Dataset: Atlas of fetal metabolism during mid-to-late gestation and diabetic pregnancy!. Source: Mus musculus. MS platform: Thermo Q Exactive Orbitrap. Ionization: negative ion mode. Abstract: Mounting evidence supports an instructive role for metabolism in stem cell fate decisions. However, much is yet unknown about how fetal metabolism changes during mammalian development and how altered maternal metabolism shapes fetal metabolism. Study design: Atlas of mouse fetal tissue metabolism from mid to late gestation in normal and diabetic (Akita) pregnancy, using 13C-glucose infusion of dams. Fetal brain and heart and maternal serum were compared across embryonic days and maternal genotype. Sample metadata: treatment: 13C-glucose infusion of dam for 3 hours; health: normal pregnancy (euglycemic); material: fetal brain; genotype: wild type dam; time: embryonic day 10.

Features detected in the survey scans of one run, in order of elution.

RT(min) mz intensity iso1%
15.86 260.9230 1.5e4 -
15.86 255.9181 1.5e4 -
15.86 280.8727 1.4e4 -
15.86 156.9508 1.2e4 -
15.86 304.9195 1.2e4 -
15.86 356.8666 1.1e4 -
15.92 306.8968 3.1e4 -
15.92 206.9365 2.4e4 -
15.92 224.9470 1.4e4 -
15.92 344.8521 1.3e4 -
15.92 94.9689 1.3e4 -
15.92 227.9152 1.2e4 -
15.92 299.8874 1.1e4 -
15.97 246.9293 1.3e5 11
15.97 180.9571 1.3e5 14
15.97 222.9143 1.3e5 -
15.97 294.9110 3.4e4 -
15.97 234.9441 3.3e4 -
15.97 520.8085 1.5e4 -
15.97 316.0443 1.2e4 -
15.97 332.8730 1.2e4 -
15.97 346.8763 1.1e4 -
15.97 271.9075 1.0e4 -
15.97 442.8308 1.0e4 -
16.04 244.9052 9.0e4 -
16.04 224.9149 8.9e4 -
16.04 312.0105 5.4e4 -
16.04 262.9073 5.3e4 -
16.04 247.9115 2.2e4 -
16.04 342.8726 2.0e4 -
16.04 286.9220 1.9e4 -
16.04 316.8927 1.7e4 -
16.04 229.9501 1.4e4 -
16.04 386.8469 1.1e4 -
16.04 346.8440 1.0e4 -
16.09 328.8783 8.0e4 -
16.09 312.9012 7.2e4 35
16.09 264.9079 6.7e4 -
16.09 394.8495 6.1e4 -
16.09 352.8935 4.3e4 -
16.09 377.9823 4.1e4 -
16.09 434.8420 4.0e4 -
16.09 288.8863 3.6e4 -
16.09 378.8726 3.5e4 -
16.09 300.9160 3.4e4 -
16.09 426.8544 2.3e4 -
16.09 448.8356 2.3e4 -
16.09 368.8676 2.1e4 -
16.09 417.9745 1.4e4 -
16.09 295.9219 1.3e4 -
16.15 344.8761 8.5e4 -
16.15 291.8948 8.5e4 -
16.15 303.9019 8.3e4 -
16.15 416.8412 7.9e4 -
16.15 397.8583 6.8e4 -
16.15 370.8719 5.9e4 -
16.15 418.8653 4.6e4 -
16.15 436.8435 4.3e4 -
16.15 456.8332 3.2e4 -
16.15 239.9288 2.9e4 -
16.15 160.9482 2.4e4 -
16.15 304.9006 2.3e4 -
16.15 258.9088 2.3e4 -
16.15 432.8576 1.9e4 -
16.15 127.0499 1.3e4 -
16.21 356.8843 9.2e4 -
16.21 336.8878 8.3e4 -
16.21 442.8516 8.2e4 -
16.21 182.8957 7.3e4 -
16.21 462.8483 7.2e4 -
16.21 409.8661 7.1e4 -
16.21 515.8298 7.0e4 -
16.21 450.8407 7.0e4 -
16.21 408.8542 6.5e4 -
16.21 373.8843 6.3e4 -
16.21 503.8227 6.2e4 -
16.21 364.8722 6.2e4 -
16.21 389.8695 6.0e4 -
16.21 417.8545 5.6e4 -
16.21 366.8847 5.5e4 -
16.21 170.1174 4.6e4 -
16.21 523.8184 4.5e4 -
16.21 419.8657 4.4e4 -
16.21 375.8683 4.1e4 -
16.21 384.8749 3.9e4 -
16.21 470.8367 3.7e4 -
16.21 399.8694 2.7e4 -
16.21 406.8691 2.2e4 -
16.21 117.0543 1.9e4 -
16.21 182.9803 1.7e4 -
16.21 210.0797 1.5e4 -
16.21 142.9948 1.5e4 -
16.26 182.9715 6.8e4 -
16.26 91.0207 4.7e4 -
16.26 452.8514 3.8e4 -
16.26 386.8802 3.0e4 -
16.26 185.0271 2.9e4 -
16.26 482.8267 2.7e4 -
16.32 789.4017 1.1e5 -
16.32 182.9564 5.7e4 -
16.38 844.7205 1.4e5 -
16.38 897.7022 1.3e5 -
16.38 732.0903 1.1e5 -
16.38 188.8673 8.9e4 -
16.38 182.9363 8.8e4 -
16.38 983.6675 7.2e4 -
16.38 160.9634 6.7e4 -
16.38 145.0200 4.3e4 -
16.43 122.9835 2.6e5 -
16.43 100.9803 2.0e5 -
16.43 767.4116 1.2e5 -
16.43 134.9841 1.2e5 -
16.43 140.9580 9.7e4 -
16.43 185.0332 9.5e4 -
16.49 166.9334 1.8e5 -
16.49 162.9036 1.8e5 -
16.49 101.0099 1.6e5 -
16.49 707.7680 1.4e5 -
16.49 188.9726 1.4e5 -
16.49 229.0189 1.3e5 -
16.49 321.9138 1.3e5 -
16.49 184.9394 1.3e5 -
16.49 182.8978 1.0e5 -
16.49 292.9078 7.4e4 -
16.49 178.9742 5.6e4 -
16.54 294.7700 2.3e5 -
16.54 802.7393 2.2e5 -
16.54 334.7348 2.0e5 -
16.54 180.9598 2.0e5 -
16.54 140.9325 1.9e5 -
16.54 206.8708 1.9e5 -
16.54 131.9665 1.9e5 -
16.54 294.8493 1.9e5 -
16.54 266.9285 1.8e5 -
16.54 184.9007 1.8e5 -
16.54 294.9602 1.7e5 -
16.54 754.0799 1.7e5 -
16.54 895.3644 1.6e5 -
16.54 189.0040 1.5e5 -
16.54 877.7047 1.5e5 -
16.54 100.9699 1.5e5 -
16.54 246.9290 1.4e5 -
16.54 165.0133 1.2e5 -
16.54 122.9734 1.2e5 -
16.54 188.9521 1.2e5 -
16.54 400.9574 1.1e5 -
16.54 860.0434 1.1e5 -
16.54 271.9370 1.1e5 -
16.54 228.9767 1.1e5 -
16.54 970.6766 1.0e5 -
16.54 91.6372 9.5e4 -
16.54 438.8642 9.4e4 -
16.54 838.0542 9.0e4 -
16.54 420.8628 8.6e4 -
16.54 313.0630 8.3e4 -
16.54 144.9281 8.2e4 -
16.54 813.7312 7.9e4 -
16.54 866.7135 7.2e4 -
16.54 79.8634 7.2e4 -
16.54 125.9796 6.4e4 -
16.54 144.9551 5.7e4 -
16.54 185.0006 4.6e4 -
16.60 771.7412 2.6e5 -
16.60 250.9390 2.4e5 -
16.60 462.8673 2.3e5 -
16.60 188.9066 2.1e5 -
16.60 601.8039 2.0e5 -
16.60 310.9343 1.9e5 -
16.60 202.9515 1.9e5 -
16.60 81.9896 1.8e5 -
16.60 162.9518 1.8e5 -
16.60 188.9025 1.8e5 -
16.60 400.6566 1.7e5 -
16.60 758.7507 1.6e5 -
16.60 489.8518 1.6e5 -
16.60 296.9184 1.5e5 -
16.60 376.9057 1.4e5 -
16.60 143.0312 1.3e5 -
16.60 643.7950 1.3e5 -
16.60 84.9893 1.3e5 -
16.60 760.7511 1.2e5 -
16.60 666.2786 1.2e5 64
16.60 568.8312 1.2e5 -
16.60 332.9002 1.1e5 -
16.60 286.9241 1.1e5 -
16.60 431.8669 1.1e5 -
16.60 749.7596 1.1e5 -
16.60 261.9174 1.1e5 -
16.60 613.2963 1.1e5 -
16.60 227.9470 9.1e4 -
16.60 739.2577 8.8e4 -
16.60 158.9873 8.4e4 -
16.60 211.9520 8.3e4 -
16.60 205.9649 8.3e4 -
16.60 789.7368 8.2e4 -
16.60 162.9342 7.9e4 -
16.60 145.0207 7.2e4 -
16.60 950.6851 5.4e4 -
16.65 190.9538 2.6e5 -
16.65 256.9263 2.5e5 -
